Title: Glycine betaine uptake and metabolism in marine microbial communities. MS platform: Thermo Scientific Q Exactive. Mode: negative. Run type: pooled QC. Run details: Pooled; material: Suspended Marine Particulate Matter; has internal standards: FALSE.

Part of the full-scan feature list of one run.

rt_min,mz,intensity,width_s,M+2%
9.39,88.0392,1.1e5,6,-
9.39,117.0181,9.5e4,13,-
9.40,114.9350,2.2e5,11,-
9.40,215.0737,1.8e5,36,-
9.42,61.0165,7.5e5,9,-
9.42,65.0133,4.1e5,6,-
9.42,129.0910,2.0e5,20,-
9.42,135.9440,1.8e5,35,-
9.42,257.9391,1.4e5,8,-
9.42,78.9176,1.2e5,19,-
9.44,107.0239,1.5e5,23,-
9.44,238.9483,8.5e4,7,-
9.45,166.0534,7.8e5,86,-
9.45,72.0078,2.0e5,42,-
9.45,112.9844,7.4e4,9,-
9.47,61.0268,3.3e5,20,-
9.48,118.0399,2.7e5,17,-
9.48,227.9211,2.4e5,10,-
9.48,256.2364,1.0e5,7,-
9.50,96.9589,1.5e5,8,-
9.52,92.0494,1.6e5,73,-
9.52,121.0988,1.4e5,10,-
9.55,114.0549,2.1e5,14,-
9.58,227.9250,2.3e5,6,-
9.59,167.0202,7.9e5,10,-
9.59,145.0509,6.7e5,9,-
9.59,68.0130,3.4e5,17,-
9.59,60.9789,2.9e5,26,-
9.59,111.0552,2.9e5,8,-
9.59,81.0445,2.8e5,9,-
9.59,61.0045,2.7e5,14,-
9.59,171.1382,2.2e5,29,-
9.59,95.0239,1.9e5,30,-
9.59,114.0184,1.6e5,25,-
9.59,122.9664,1.6e5,6,-
9.59,189.0771,1.6e5,11,-
9.59,162.0664,1.4e5,21,-
9.61,162.9592,1.9e5,122,-
9.61,114.9349,1.8e5,9,-
9.61,182.0311,1.4e5,7,-
9.61,346.8720,1.0e5,5,-
9.63,293.1759,1.8e5,34,-
9.63,164.0344,1.4e5,20,-
9.63,199.1697,1.2e5,30,-
9.64,60.9673,8.4e5,7,-
9.64,246.9298,2.3e5,54,-
9.64,157.0114,1.3e5,13,-
9.66,129.0182,4.6e5,13,-
9.66,238.9485,9.3e4,7,-
9.69,228.9316,1.3e5,41,-
9.71,194.9052,2.4e5,56,-
9.71,85.0283,1.9e5,55,-
9.74,61.1144,8.0e5,41,-
9.74,60.8695,7.8e5,9,-
9.74,121.0508,6.9e5,5,-
9.74,159.0665,3.4e5,6,-
9.74,120.0556,2.8e5,37,-
9.74,80.9156,2.2e5,14,-
9.74,110.0347,1.4e5,9,-
9.74,124.0505,1.4e5,8,-
9.74,111.0552,1.2e5,7,-
9.74,161.0451,9.3e4,7,-
9.77,116.9274,9.2e5,71,-
9.77,61.0014,7.1e5,10,-
9.77,188.9387,1.6e5,14,-
9.77,210.0591,1.3e5,14,-
9.77,96.9762,1.0e5,4,-
9.77,122.9664,8.7e4,6,-
9.79,71.0126,5.1e5,12,-
9.79,96.9588,1.5e5,12,-
9.79,76.9901,1.1e5,7,-
9.80,203.0922,1.1e5,10,-
9.82,65.0133,2.0e5,12,-
9.82,227.9258,1.8e5,14,-
9.83,114.9350,1.9e5,10,-
9.83,148.9610,1.1e5,10,-
9.87,60.8695,6.4e5,8,-
9.87,213.0727,1.8e5,23,-
9.87,186.0778,1.4e5,7,-
9.88,253.0929,9.3e5,11,-
9.88,60.9805,7.1e5,9,-
9.88,102.0548,1.9e5,58,-
9.88,117.9275,1.3e5,45,-
9.88,101.0232,1.2e5,14,-
9.90,60.9666,5.9e5,14,-
9.90,60.9785,2.5e5,20,-
9.91,60.9738,1.6e5,21,-
9.91,167.0567,1.1e5,6,-
9.95,115.0025,3.1e5,4,-
9.96,60.8696,7.7e5,5,-
9.96,222.9145,1.9e5,20,-
9.96,238.9485,1.4e5,27,-
9.96,148.9609,1.1e5,6,-
9.96,128.0342,1.0e5,12,-
9.98,80.9155,1.5e5,10,-
9.99,91.0290,6.7e5,4,-
9.99,65.0133,4.1e5,8,-
9.99,227.9212,2.3e5,38,-
9.99,99.0188,2.3e5,20,-
9.99,147.0666,2.1e5,23,-
